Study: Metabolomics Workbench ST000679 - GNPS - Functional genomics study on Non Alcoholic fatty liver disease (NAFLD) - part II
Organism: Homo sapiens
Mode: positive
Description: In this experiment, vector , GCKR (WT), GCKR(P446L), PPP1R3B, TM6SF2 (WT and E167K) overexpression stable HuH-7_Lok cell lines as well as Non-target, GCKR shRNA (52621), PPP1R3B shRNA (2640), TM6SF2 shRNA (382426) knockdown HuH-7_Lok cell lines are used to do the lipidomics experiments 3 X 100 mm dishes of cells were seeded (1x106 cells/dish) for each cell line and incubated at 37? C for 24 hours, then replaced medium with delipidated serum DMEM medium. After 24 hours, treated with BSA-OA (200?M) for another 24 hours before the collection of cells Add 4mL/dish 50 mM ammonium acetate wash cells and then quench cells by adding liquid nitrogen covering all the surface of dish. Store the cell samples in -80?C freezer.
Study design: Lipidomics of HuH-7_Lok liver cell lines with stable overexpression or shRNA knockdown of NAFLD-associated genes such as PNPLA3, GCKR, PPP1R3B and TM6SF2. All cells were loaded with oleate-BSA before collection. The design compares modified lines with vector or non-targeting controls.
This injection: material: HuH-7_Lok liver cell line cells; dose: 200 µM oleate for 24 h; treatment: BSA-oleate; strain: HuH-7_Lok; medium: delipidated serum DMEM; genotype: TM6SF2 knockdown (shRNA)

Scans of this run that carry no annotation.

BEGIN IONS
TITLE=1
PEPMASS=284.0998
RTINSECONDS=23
201.9324 999
152.0556 672
284.0980 146
226.0227 114
135.0284 104
185.9375 103
114.8926 98
112.8951 94
185.9583 82
202.9662 75
245.9539 74
208.0145 64
247.9521 44
207.9830 43
151.9492 34
165.9669 24
209.9970 24
149.9910 24
209.9834 23
120.9660 22
110.0385 17
210.0126 16
202.0669 15
225.0564 14
120.0030 14
225.9652 12
223.9858 10
156.0735 10
END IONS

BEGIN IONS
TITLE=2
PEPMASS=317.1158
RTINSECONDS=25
136.9395 999
218.9428 430
234.9170 214
317.1150 140
256.9823 23
166.9500 21
END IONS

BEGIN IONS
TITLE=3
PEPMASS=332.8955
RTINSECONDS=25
136.9393 999
234.9157 764
332.8918 344
168.9483 73
180.0023 17
195.9760 14
251.0470 11
END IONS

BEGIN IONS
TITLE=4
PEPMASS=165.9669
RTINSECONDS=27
120.0820 999
103.0560 220
77.0410 109
165.9679 109
91.0557 33
93.0717 29
79.0571 24
107.0493 23
131.0478 20
149.0586 16
118.0636 14
102.0503 10
END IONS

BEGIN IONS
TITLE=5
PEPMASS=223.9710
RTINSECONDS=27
223.9709 999
207.1590 503
73.0676 228
131.1083 91
112.8967 52
205.9598 43
59.0513 28
165.9830 24
206.9500 21
150.0270 20
84.0810 20
117.0912 18
189.1302 15
149.0192 13
110.0967 11
127.0431 10
151.0960 10
150.0146 10
189.1537 10
120.0841 10
182.0829 10
182.1172 10
165.9614 9
189.0867 8
149.0331 7
136.0759 6
135.0324 6
94.9288 5
86.9907 5
END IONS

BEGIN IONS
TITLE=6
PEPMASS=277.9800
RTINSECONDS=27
195.9776 999
180.0033 538
277.9803 393
165.9684 107
151.9537 64
166.9528 51
261.1270 42
243.1007 36
149.9945 33
174.0072 32
195.0510 26
158.0131 24
218.0326 23
243.1271 22
203.9314 22
78.9606 21
201.9389 18
98.9773 18
260.1134 17
158.0566 16
243.1546 16
202.1355 15
261.1613 12
260.1540 12
114.8926 12
113.9892 11
201.1224 11
102.0588 10
173.9418 10
END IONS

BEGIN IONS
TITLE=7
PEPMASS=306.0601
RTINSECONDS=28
208.0141 999
245.9530 270
165.9673 158
219.1743 139
174.0448 137
231.9896 132
224.0237 115
207.9895 81
114.8953 76
246.0618 72
193.9852 71
119.0886 67
166.9392 66
113.0617 65
112.8969 64
207.9589 63
193.9993 57
175.1149 56
246.0253 56
271.1568 55
216.9248 53
223.0278 50
223.8698 46
186.0096 42
223.9921 38
289.1304 35
289.1606 35
264.9792 33
167.9997 33
150.0022 31
231.1297 31
70.0684 30
123.0815 28
188.8214 28
57.0775 27
145.1251 25
END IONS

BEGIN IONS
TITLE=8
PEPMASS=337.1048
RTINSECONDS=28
337.1053 999
138.9366 31
238.9191 29
277.0567 28
255.0177 26
236.9177 25
180.0045 24
165.9657 23
238.9877 22
195.9771 20
319.2239 18
255.1076 18
226.0309 17
276.9444 17
59.0650 14
261.9271 14
136.9738 13
263.9194 11
247.9540 11
140.9383 10
263.9319 9
136.9381 9
178.8717 9
255.0741 9
278.9546 8
276.9756 8
254.0697 7
150.9805 7
136.9452 6
279.1609 6
276.9134 6
261.9339 5
END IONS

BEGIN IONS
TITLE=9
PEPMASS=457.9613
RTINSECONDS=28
457.9640 999
195.9759 990
359.9815 515
375.9606 391
261.9294 352
180.0053 327
398.0984 318
360.0045 282
180.1029 265
293.9616 225
191.9763 215
359.9079 178
231.9888 170
397.9976 169
359.9691 157
375.9308 144
360.0319 141
208.0110 122
247.9518 117
315.9680 113
395.9077 106
193.9880 103
277.9853 102
360.0856 101
112.8963 90
397.9632 85
359.8888 81
329.9653 77
205.9601 76
293.8703 73
180.0205 71
120.0795 70
207.0506 69
423.2787 66
397.9336 64
368.9957 61
END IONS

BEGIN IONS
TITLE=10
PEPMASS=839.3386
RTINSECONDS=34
453.1688 999
425.1377 359
839.3438 140
END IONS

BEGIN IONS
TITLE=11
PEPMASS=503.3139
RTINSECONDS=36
503.3113 999
89.1083 670
72.0822 361
88.1128 89
501.7113 19
415.2147 7
END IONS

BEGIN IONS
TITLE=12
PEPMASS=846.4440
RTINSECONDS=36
415.2104 999
432.2369 540
846.4412 307
119.0849 90
281.1371 55
135.0793 23
397.1987 17
295.1161 14
END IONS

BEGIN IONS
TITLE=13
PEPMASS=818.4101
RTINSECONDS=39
415.2110 999
432.2363 509
818.4193 397
387.1818 245
404.2061 118
119.0861 97
281.1354 50
454.1639 30
295.1195 25
267.1240 23
453.1588 22
403.1859 22
397.2010 19
135.0778 16
147.0651 14
105.0683 13
369.1774 10
END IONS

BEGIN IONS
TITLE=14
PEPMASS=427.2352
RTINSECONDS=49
427.2327 999
59.0628 193
410.3138 8
185.1119 6
344.9727 5
298.0607 5
END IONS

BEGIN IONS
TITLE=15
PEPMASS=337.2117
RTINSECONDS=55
59.0628 999
279.0907 154
216.9568 58
189.1542 32
319.1970 28
201.0529 22
175.1043 21
221.1119 19
216.9376 19
133.0645 18
236.1339 16
203.1191 15
319.2197 14
254.1460 12
201.0472 11
171.1192 10
169.1090 10
END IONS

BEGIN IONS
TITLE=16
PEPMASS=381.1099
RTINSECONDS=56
381.1107 999
102.1276 71
239.1268 44
103.1321 24
299.1642 24
260.9557 17
321.0092 14
345.2825 12
200.9718 9
103.0886 8
133.0642 8
363.3119 7
279.1580 7
171.0681 6
135.1151 6
364.3106 6
340.0206 6
339.1285 6
323.1873 6
299.1460 5
298.0674 5
298.1794 5
189.0308 5
END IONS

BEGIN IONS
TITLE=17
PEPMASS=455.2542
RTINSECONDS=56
455.2501 999
59.0622 168
453.7142 12
438.3524 8
END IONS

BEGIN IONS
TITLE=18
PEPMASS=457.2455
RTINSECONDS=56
457.2457 999
440.2676 179
59.0617 119
423.2404 80
180.9796 63
198.9876 40
311.1143 27
161.1302 16
119.0850 13
89.1131 10
113.1310 9
71.0859 8
337.2060 8
88.1115 7
397.2192 6
397.1273 5
END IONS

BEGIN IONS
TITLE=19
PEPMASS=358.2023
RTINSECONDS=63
341.0929 999
358.2038 443
256.9633 319
313.1481 145
149.0237 66
91.0586 48
341.2080 40
247.0459 39
229.0396 39
297.9898 37
341.1754 37
323.2613 36
122.0282 31
88.1136 31
182.0720 27
152.0595 26
215.0239 25
205.0903 25
341.2518 24
267.1971 23
177.1310 23
165.0707 22
102.1263 20
300.2964 20
59.0628 20
251.0520 18
98.9780 17
340.3182 16
323.2872 15
317.0996 15
305.2285 15
300.2808 15
95.0861 14
133.0969 13
209.1587 12
111.0807 12
END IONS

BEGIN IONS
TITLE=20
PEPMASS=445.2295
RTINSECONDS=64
445.2257 999
220.9723 189
333.0965 175
202.9620 174
59.0621 92
428.2173 53
428.3193 37
301.1397 29
119.0835 25
316.1850 25
385.2047 20
315.0876 18
275.2744 17
235.1285 16
384.9762 15
315.0721 9
133.1405 9
120.0886 8
71.0951 6
400.3072 5
END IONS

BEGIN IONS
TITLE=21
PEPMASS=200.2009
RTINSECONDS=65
98.9750 999
200.1990 589
140.0010 254
158.9951 122
159.0315 118
54.9870 69
158.0091 20
57.0740 18
71.9526 15
102.0917 14
88.0745 11
END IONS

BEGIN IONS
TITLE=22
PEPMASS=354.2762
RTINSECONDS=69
354.2730 999
88.1121 826
337.2815 279
294.2216 135
337.2260 134
175.1388 91
271.1149 78
196.1327 76
210.1283 64
103.0737 57
337.1802 45
197.1296 41
336.1922 36
277.1721 33
250.0912 31
88.0790 28
319.2294 26
74.0965 25
296.1786 25
295.1762 25
254.1486 24
89.0614 19
319.2609 18
87.0450 14
147.1162 12
71.0920 8
END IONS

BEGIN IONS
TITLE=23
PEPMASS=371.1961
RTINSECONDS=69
371.1959 999
59.0628 974
336.2942 175
353.2500 146
289.1568 118
268.9787 114
147.0698 110
185.1428 82
353.3200 65
259.2036 56
119.0874 47
268.2720 43
95.0837 38
353.3380 33
119.0945 28
268.2565 27
203.1431 25
176.1470 23
145.0980 21
353.2916 16
69.0716 14
241.1649 13
166.9500 11
129.0568 10
END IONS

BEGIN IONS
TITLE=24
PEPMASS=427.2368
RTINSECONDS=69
427.2320 999
59.0620 190
315.1840 77
385.1964 47
369.3451 25
367.1442 25
329.1080 23
315.1459 23
286.2441 22
231.0444 19
351.3391 18
262.9814 16
369.3652 12
367.1686 12
88.1099 12
277.2061 5
END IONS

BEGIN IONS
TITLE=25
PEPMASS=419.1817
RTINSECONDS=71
419.1809 999
149.0227 59
184.0745 31
359.1824 25
402.2967 14
275.1652 12
358.9109 10
184.0905 10
318.1513 9
127.1455 8
116.0088 8
371.1498 7
336.2287 6
71.0920 6
59.0626 5
END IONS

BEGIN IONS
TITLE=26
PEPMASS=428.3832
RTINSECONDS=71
428.3804 999
59.0621 300
88.1135 129
397.1834 113
411.2628 90
387.1426 75
316.1794 45
102.1262 45
175.1333 33
308.9543 33
133.0662 33
297.1780 33
383.2767 25
375.2616 24
368.0132 24
368.0349 24
368.1703 24
120.0893 14
184.0997 9
END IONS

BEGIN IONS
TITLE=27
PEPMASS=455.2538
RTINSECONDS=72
455.2532 999
59.0628 404
438.3490 39
420.3196 15
384.3330 15
88.1104 13
397.2221 11
394.9517 11
272.8574 9
119.0887 8
438.3844 8
395.1972 7
89.0601 7
69.0504 6
END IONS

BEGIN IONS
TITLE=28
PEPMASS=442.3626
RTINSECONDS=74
442.3600 999
397.1994 619
263.1330 142
59.0621 112
425.3574 89
88.1134 78
425.3321 74
119.0852 69
207.1011 47
133.0689 38
407.0722 33
329.0116 30
199.1132 26
89.0612 23
327.2813 22
424.3462 17
187.1476 17
407.3285 17
383.1633 16
254.1634 13
102.1265 12
60.0625 10
397.3084 8
60.0827 6
END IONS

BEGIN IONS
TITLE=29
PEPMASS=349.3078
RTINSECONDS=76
349.3046 999
59.0630 782
314.9174 60
288.9514 57
137.0650 51
71.0602 49
136.0630 37
315.9452 32
314.2941 32
286.8990 30
282.2395 30
228.9699 20
198.9790 19
98.9811 18
332.2747 16
84.0890 12
314.2723 12
137.0744 11
128.9499 10
119.0379 10
333.0070 8
332.3017 8
137.0440 8
END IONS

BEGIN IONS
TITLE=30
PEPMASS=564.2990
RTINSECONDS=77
413.1950 999
547.2695 397
133.0637 330
279.1197 209
395.1906 59
119.0831 56
529.2825 30
129.0525 25
503.2108 21
503.1781 19
268.2661 18
375.2935 18
135.0781 17
263.1357 15
151.0747 14
547.3316 13
301.1356 13
523.1210 13
286.2729 13
503.9250 12
263.1223 12
205.0805 11
END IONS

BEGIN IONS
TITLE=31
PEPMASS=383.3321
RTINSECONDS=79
383.3315 999
301.1404 354
322.9986 64
133.0625 34
271.1547 30
365.3272 22
325.1944 21
135.1118 14
249.1133 12
88.1119 12
59.0624 11
163.1506 7
149.1241 6
95.0871 6
81.0712 6
225.1579 6
184.0706 5
END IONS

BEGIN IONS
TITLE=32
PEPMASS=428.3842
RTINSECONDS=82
428.3839 999
59.0625 231
410.3161 45
88.1132 44
300.2455 32
411.3265 25
392.3076 24
370.2341 19
102.1288 17
249.1076 16
410.2523 15
383.3354 15
311.2932 13
141.0900 12
368.0132 9
368.1838 9
336.2081 9
81.0682 9
133.0631 6
END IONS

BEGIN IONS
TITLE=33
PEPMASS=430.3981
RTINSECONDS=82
430.3980 999
59.0622 367
88.1111 107
395.2786 72
413.3260 66
413.2974 59
269.2707 47
412.2072 44
60.0668 34
264.2683 24
413.2624 15
177.0277 10
END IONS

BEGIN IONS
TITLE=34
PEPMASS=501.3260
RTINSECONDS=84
501.3234 999
122.0706 203
380.2573 189
126.0378 24
59.0622 14
484.2866 12
458.2361 12
301.1346 9
111.0892 8
411.2055 7
END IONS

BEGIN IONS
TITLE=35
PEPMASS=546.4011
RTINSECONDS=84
546.3955 999
529.3720 280
184.0722 136
291.2297 48
403.2319 47
247.2001 26
133.0842 25
335.2511 20
359.2231 18
177.1136 18
315.1807 15
165.0875 12
209.1187 11
89.0603 11
487.2304 11
529.2663 10
528.3460 10
221.1392 8
273.2195 8
342.2528 6
191.1019 6
END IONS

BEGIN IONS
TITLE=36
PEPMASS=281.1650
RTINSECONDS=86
151.0274 999
150.0259 830
149.0226 549
281.1644 342
207.0928 185
206.0881 89
121.0297 46
205.0869 39
122.0356 27
265.0248 20
198.0846 20
180.1071 19
197.1342 17
264.1503 17
123.0336 16
138.0843 16
175.1505 16
98.9717 16
151.0940 15
239.1511 13
127.0839 13
245.2353 11
57.0725 11
225.1153 10
END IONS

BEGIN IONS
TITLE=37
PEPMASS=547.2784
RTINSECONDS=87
547.2783 999
530.3767 667
184.0734 449
185.0747 151
404.2408 121
119.0840 114
59.0621 102
403.2431 85
486.3596 67
383.1531 65
425.1666 62
291.2308 62
133.0876 60
529.3597 59
269.2050 54
248.2112 52
292.2411 46
413.2063 46
89.0585 45
336.2626 39
335.2604 33
177.1192 28
125.0014 25
411.1804 24
165.0908 24
134.0855 21
292.2255 21
274.2171 20
487.0992 20
271.1476 20
166.0962 17
133.0656 17
360.2123 17
121.0642 17
529.3304 14
71.0896 13
END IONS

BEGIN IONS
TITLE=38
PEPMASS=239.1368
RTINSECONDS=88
239.1395 999
163.0757 308
197.0938 218
105.0328 118
127.0456 105
170.0847 96
154.0840 81
59.0549 56
155.0412 48
155.0536 44
221.1833 44
197.1102 37
223.1229 35
84.0789 35
110.0271 34
163.1018 30
155.0842 29
153.0765 29
154.0638 22
152.0714 22
110.0587 19
222.1562 18
211.1404 17
89.0580 17
197.1432 17
169.1062 15
59.0496 14
123.0882 13
95.0804 12
84.0877 11
59.0638 9
224.1455 9
221.1707 9
180.1076 8
133.0835 7
128.0295 7
END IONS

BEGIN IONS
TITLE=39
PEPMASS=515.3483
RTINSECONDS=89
515.3467 999
394.2829 160
122.0700 45
59.0606 33
389.1573 29
351.1598 20
301.1474 19
471.1586 16
455.1561 15
395.1694 14
389.1740 7
193.0967 5
END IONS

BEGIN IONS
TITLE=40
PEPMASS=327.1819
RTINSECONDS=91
267.1628 999
98.9845 218
250.9989 138
174.9914 137
215.0240 122
152.0632 76
119.0847 53
268.1641 47
168.0581 44
59.0654 42
285.1807 41
309.2863 40
286.1693 37
153.0714 34
268.1232 30
233.0463 29
183.1016 27
310.1828 27
154.1619 24
77.0415 24
251.0392 23
235.2037 22
214.1577 22
310.2258 21
155.0861 20
184.1018 20
268.1833 18
187.2226 17
187.0250 17
193.0977 17
100.0756 16
229.0922 16
273.2623 15
207.1198 15
137.0600 14
END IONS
